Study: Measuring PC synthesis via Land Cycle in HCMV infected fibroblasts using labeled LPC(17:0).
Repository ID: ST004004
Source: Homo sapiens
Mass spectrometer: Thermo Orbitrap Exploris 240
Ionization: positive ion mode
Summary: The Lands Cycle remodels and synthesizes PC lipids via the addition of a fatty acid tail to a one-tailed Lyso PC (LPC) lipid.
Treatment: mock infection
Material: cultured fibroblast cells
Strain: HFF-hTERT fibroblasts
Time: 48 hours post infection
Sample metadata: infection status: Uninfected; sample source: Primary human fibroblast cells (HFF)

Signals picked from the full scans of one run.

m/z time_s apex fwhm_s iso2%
1530.0800 446 3.6e5 3 -
741.5611 446 2.6e5 11 -
1508.1017 447 6.5e5 8 -
1333.8329 447 5.7e5 4 -
1311.8514 447 5.4e5 4 -
1498.0618 447 5.4e5 3 -
828.5739 447 5.1e5 13 -
1437.0722 447 4.5e5 4 -
777.5503 447 3.8e5 5 -
738.5812 448 5.8e5 9 -
1452.1001 448 4.4e5 5 -
804.5739 448 4.3e5 12 -
1475.0644 448 3.6e5 5 -
818.5664 449 5.3e5 10 -
794.5059 449 5.2e5 4 -
1506.0884 450 5.9e5 7 -
688.5269 450 5.7e5 6 -
666.6864 450 5.5e5 3 -
1121.7742 450 5.3e5 5 -
660.5921 450 5.0e5 6 -
765.5980 450 4.9e5 8 -
846.5992 450 4.2e5 7 -
844.6408 450 4.0e5 8 -
759.2224 451 6.1e5 6 -
1571.1783 451 5.6e5 9 -
840.5234 451 5.1e5 14 -
755.6036 451 4.1e5 5 -
1543.1492 451 3.9e5 10 -
1142.7523 451 5.4e5 5 -
754.5744 451 4.0e5 14 -
745.6211 452 5.6e5 10 -
788.5167 452 5.4e5 8 -
1556.0913 452 4.9e5 6 -
746.6246 452 4.3e5 7 -
844.5357 452 3.9e5 14 -
780.0588 452 3.5e5 9 -
562.5165 454 7.0e5 3 -
1162.8551 454 4.7e5 6 -
1518.0870 455 5.5e5 6 -
714.5423 455 4.9e5 7 -
817.5920 456 6.4e5 14 -
707.5773 456 6.3e5 14 -
806.5083 456 5.4e5 3 -
1577.1313 456 4.8e5 4 -
785.0842 457 5.9e5 5 -
760.2183 457 4.1e5 20 -
771.6360 457 3.9e5 6 -
751.5928 457 3.8e5 10 -
228.9656 457 3.5e5 11 -
731.5773 458 6.8e5 10 -
868.5457 458 2.8e5 10 -
1573.1971 459 4.8e5 9 -
756.5894 460 5.4e5 12 -
900.5684 460 4.0e5 10 -
831.6352 460 3.0e5 14 -
848.6150 461 4.8e5 7 -
770.5064 461 4.1e5 6 -
466.2586 461 3.6e5 21 -
830.6366 461 3.1e5 6 -
817.5768 461 2.7e5 9 -
780.5891 462 6.7e5 12 -
841.5758 462 2.5e5 10 -
1200.7759 463 6.1e5 4 -
1172.7417 463 5.2e5 4 -
1511.1214 463 3.6e5 4 -
564.4313 463 2.8e5 10 -
1534.1170 463 2.6e5 3 -
635.4643 463 6.8e5 8 -
696.6128 463 6.5e5 4 -
1116.7764 463 6.4e5 5 -
1463.1232 463 5.5e5 4 -
1428.0773 463 4.7e5 3 -
848.5552 463 4.5e5 9 -
777.5465 463 2.9e5 6 -
1404.0790 464 6.9e5 4 -
740.4986 464 3.7e5 4 -
731.5410 464 3.4e5 9 -
568.3628 464 2.2e5 6 -
562.4096 465 1.5e5 6 -
781.5926 466 3.6e5 20 -
846.5970 466 1.6e5 6 -
479.3196 467 2.3e5 6 -
864.5706 467 3.9e5 22 -
742.5350 467 2.4e5 6 -
878.5750 467 1.5e5 4 -
820.5215 469 4.9e5 4 -
757.5923 469 2.7e5 3 -
572.4881 469 2.3e5 31 -
381.1674 469 2.3e5 6 -
437.2726 469 2.2e5 6 -
644.5729 469 2.2e5 15 -
782.6495 469 1.6e5 4 -
834.5221 470 3.4e5 22 -
1160.8022 470 2.8e5 7 -
601.5225 470 2.4e5 9 -
423.2141 470 2.2e5 6 -
1527.0987 470 2.1e5 6 -
886.6303 471 3.3e5 13 -
1481.1132 471 2.5e5 5 -
419.3154 471 2.0e5 6 -
